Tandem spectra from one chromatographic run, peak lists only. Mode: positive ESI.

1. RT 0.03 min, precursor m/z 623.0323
(125.9928 29.2)
(311.9510 31.4)
(312.9971 29.2)
(457.9674 38.0)
(477.9833 52.2)
(494.3976 30.1)
(540.0013 100.0)
(542.0146 31.0)
(558.0154 32.7)
(623.0316 95.6)

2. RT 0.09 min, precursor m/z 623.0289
(393.9664 12.9)
(394.9828 19.3)
(395.9569 14.1)
(413.9785 20.4)
(463.3452 20.7)
(477.9861 37.6)
(540.0102 54.3)
(558.0527 13.8)
(612.4487 19.0)
(623.0323 100.0)

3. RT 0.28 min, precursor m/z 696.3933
(176.0812 12.6)
(193.0548 9.0)
(207.0662 9.2)
(568.3223 19.7)
(569.3450 13.7)
(570.3536 10.2)
(651.3739 10.6)
(652.3665 11.7)
(653.3513 10.5)
(696.3948 100.0)

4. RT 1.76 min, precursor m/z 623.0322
(110.0726 47.0)
(127.0868 41.7)
(156.1044 45.9)
(183.1251 40.6)
(254.1233 40.0)
(288.0147 38.2)
(457.9777 55.9)
(475.9930 49.4)
(477.9828 60.6)
(558.0286 100.0)

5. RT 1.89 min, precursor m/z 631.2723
(199.1052 17.2)
(199.1473 16.5)
(244.1335 29.2)
(263.1056 100.0)
(264.1111 30.9)
(265.0989 23.4)
(368.1963 24.1)
(386.1944 18.9)
(451.2513 17.9)
(631.2766 20.8)

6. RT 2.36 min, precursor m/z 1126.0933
(146.0630 16.4)
(153.0667 18.2)
(188.0686 79.2)
(189.0732 16.8)
(205.0968 100.0)
(206.1066 18.8)
(545.6996 15.8)
(754.0806 16.6)
(922.0110 21.4)
(923.0252 16.0)

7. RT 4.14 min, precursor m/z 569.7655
(169.1333 33.4)
(197.1290 51.4)
(217.1344 19.9)
(245.1249 17.0)
(376.2229 31.2)
(473.2762 100.0)
(474.2822 24.8)
(526.2684 12.9)
(561.2499 13.1)
(569.7579 16.2)

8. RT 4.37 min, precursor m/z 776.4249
(229.1511 22.3)
(244.1314 43.0)
(245.1129 100.0)
(473.2683 22.1)
(626.3570 25.0)
(707.4104 28.8)
(708.4166 21.5)
(725.4227 46.4)
(726.4186 29.6)
(774.4075 24.3)

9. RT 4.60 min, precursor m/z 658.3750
(245.1140 100.0)
(296.1922 21.4)
(326.2109 17.9)
(343.1932 18.2)
(360.1909 26.7)
(376.1864 19.2)
(473.2719 40.8)
(474.2770 33.6)
(555.3200 27.6)
(583.3229 54.6)

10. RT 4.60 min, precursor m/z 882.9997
(230.1109 18.1)
(344.1807 100.0)
(345.1837 17.7)
(583.3167 16.6)
(739.4265 27.3)
(764.8010 18.7)
(820.4869 16.6)
(838.5004 74.6)
(839.4993 31.5)
(840.5298 21.0)

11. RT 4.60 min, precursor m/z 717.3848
(229.1545 27.3)
(245.1113 100.0)
(263.1381 19.8)
(344.1750 27.5)
(360.1831 24.6)
(409.2093 33.5)
(480.2763 36.5)
(508.2764 31.5)
(583.3277 42.7)
(607.3359 30.5)

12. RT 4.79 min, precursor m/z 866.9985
(203.1035 6.8)
(244.1273 6.8)
(360.1805 16.4)
(473.2691 100.0)
(474.2129 7.3)
(474.2733 22.5)
(474.7065 7.6)
(475.2735 8.9)
(572.3359 7.4)
(764.4131 7.6)

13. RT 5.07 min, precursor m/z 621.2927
(102.0667 60.9)
(134.9940 71.9)
(152.0625 57.0)
(175.0856 60.9)
(309.0946 59.4)
(359.1543 90.6)
(426.8807 56.2)
(454.8685 71.9)
(477.9865 64.8)
(539.9993 100.0)

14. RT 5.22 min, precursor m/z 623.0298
(135.0034 52.1)
(245.1252 74.4)
(326.2134 56.2)
(345.2028 54.5)
(378.0339 65.3)
(387.0269 53.7)
(413.2609 59.5)
(584.9295 61.1)
(602.4733 62.0)
(623.0313 100.0)

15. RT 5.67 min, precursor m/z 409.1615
(100.0743 11.4)
(102.0407 12.1)
(115.0369 12.9)
(149.0089 13.7)
(202.1149 12.1)
(226.9681 11.8)
(245.9818 11.2)
(260.1255 12.9)
(289.1099 11.0)
(409.1633 100.0)

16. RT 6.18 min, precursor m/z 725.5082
(119.0911 11.3)
(239.1458 9.2)
(294.2777 32.0)
(295.2747 12.8)
(311.3036 100.0)
(311.3636 8.9)
(312.3107 23.5)
(313.3179 23.8)
(437.1926 41.5)
(438.2020 12.5)

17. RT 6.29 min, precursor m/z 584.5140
(270.1841 23.4)
(272.2001 100.0)
(273.2011 11.2)
(296.2966 26.0)
(297.2965 9.9)
(311.8165 6.9)
(313.3217 30.0)
(314.3233 19.9)
(391.1600 7.7)
(447.1731 8.5)

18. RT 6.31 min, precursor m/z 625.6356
(153.1299 9.5)
(239.0874 7.1)
(296.2917 47.2)
(297.2962 10.0)
(311.3076 5.7)
(313.3197 100.0)
(314.3238 31.5)
(335.3023 12.7)
(487.2451 5.9)
(622.0291 6.7)

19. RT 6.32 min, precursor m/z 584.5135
(120.0366 11.1)
(136.0077 12.8)
(270.1862 36.7)
(272.0419 11.6)
(272.1999 100.0)
(273.2008 24.6)
(274.2010 19.4)
(313.3229 75.4)
(314.3226 11.8)
(377.2303 13.1)

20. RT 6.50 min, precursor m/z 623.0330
(127.0268 86.1)
(239.1460 80.5)
(287.1957 97.2)
(395.9676 83.3)
(407.2095 81.9)
(413.1197 95.8)
(426.3230 88.8)
(540.0016 95.8)
(558.0181 91.6)
(621.1931 100.0)

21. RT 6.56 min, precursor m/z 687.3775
(323.1519 9.8)
(335.1536 24.7)
(335.3389 7.4)
(336.1639 8.4)
(353.1626 9.0)
(354.1661 13.2)
(409.1896 100.0)
(410.1939 29.1)
(411.2050 11.3)
(595.3460 8.2)

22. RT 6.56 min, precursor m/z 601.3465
(107.9246 10.1)
(299.2592 9.8)
(320.2001 11.7)
(321.2020 14.2)
(323.1584 100.0)
(324.1623 43.6)
(324.2633 12.2)
(339.1429 10.0)
(341.1668 12.5)
(525.0395 10.3)

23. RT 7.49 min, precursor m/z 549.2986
(121.0690 14.0)
(209.0467 13.0)
(215.0999 24.6)
(233.1114 15.3)
(247.1993 12.6)
(263.1127 13.8)
(283.0298 14.3)
(379.1703 100.0)
(380.1791 13.0)
(457.1953 15.5)

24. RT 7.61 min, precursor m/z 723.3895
(123.1207 12.3)
(137.1321 16.0)
(176.8790 12.5)
(305.1999 12.9)
(525.2262 100.0)
(526.2241 29.0)
(544.4378 13.3)
(553.2534 25.4)
(577.5176 14.0)
(723.3942 38.1)

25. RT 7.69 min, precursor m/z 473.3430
(161.1012 13.0)
(162.0462 11.6)
(189.1679 14.1)
(212.2143 14.1)
(218.0545 11.8)
(252.0547 11.8)
(255.2397 11.6)
(427.2586 15.1)
(430.2016 13.0)
(473.3437 100.0)

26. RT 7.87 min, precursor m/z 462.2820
(133.0906 17.8)
(181.1233 100.0)
(208.1279 45.7)
(209.1557 16.2)
(216.1009 19.4)
(228.1555 16.9)
(290.1300 21.1)
(402.2563 22.3)
(460.2775 16.9)
(462.2828 92.3)

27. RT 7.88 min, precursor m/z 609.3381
(188.1027 16.3)
(244.1548 13.6)
(269.2194 12.9)
(304.9321 18.5)
(307.2066 17.2)
(417.1451 13.6)
(418.2705 12.0)
(436.2676 12.5)
(480.1880 17.2)
(609.3423 100.0)

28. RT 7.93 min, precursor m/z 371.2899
(86.0985 16.0)
(109.1000 21.4)
(134.0982 14.6)
(136.1120 95.4)
(137.0950 25.5)
(155.1085 23.9)
(182.1193 31.3)
(200.1267 36.4)
(324.3273 100.0)
(325.3268 28.5)

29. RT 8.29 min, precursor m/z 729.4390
(184.0693 20.2)
(315.1055 31.9)
(316.1077 22.0)
(437.3254 40.1)
(439.3237 15.8)
(531.2702 21.6)
(589.5201 41.6)
(685.4343 34.6)
(686.4389 39.7)
(729.4385 100.0)

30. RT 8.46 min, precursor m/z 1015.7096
(353.2554 4.1)
(485.7415 4.8)
(497.5588 4.6)
(685.4350 100.0)
(685.5273 7.1)
(686.4370 54.7)
(687.4414 23.4)
(688.4536 4.4)
(714.4813 4.3)
(764.5444 4.8)

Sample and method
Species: Pseudomonas aeruginosa
Instrument: maXis
Preparation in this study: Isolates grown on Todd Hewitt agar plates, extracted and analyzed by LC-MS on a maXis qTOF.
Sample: material: clinical isolate from cystic fibrosis patient; medium: Todd Hewitt agar
Dataset: CF Strains Todd Hewitt Agar
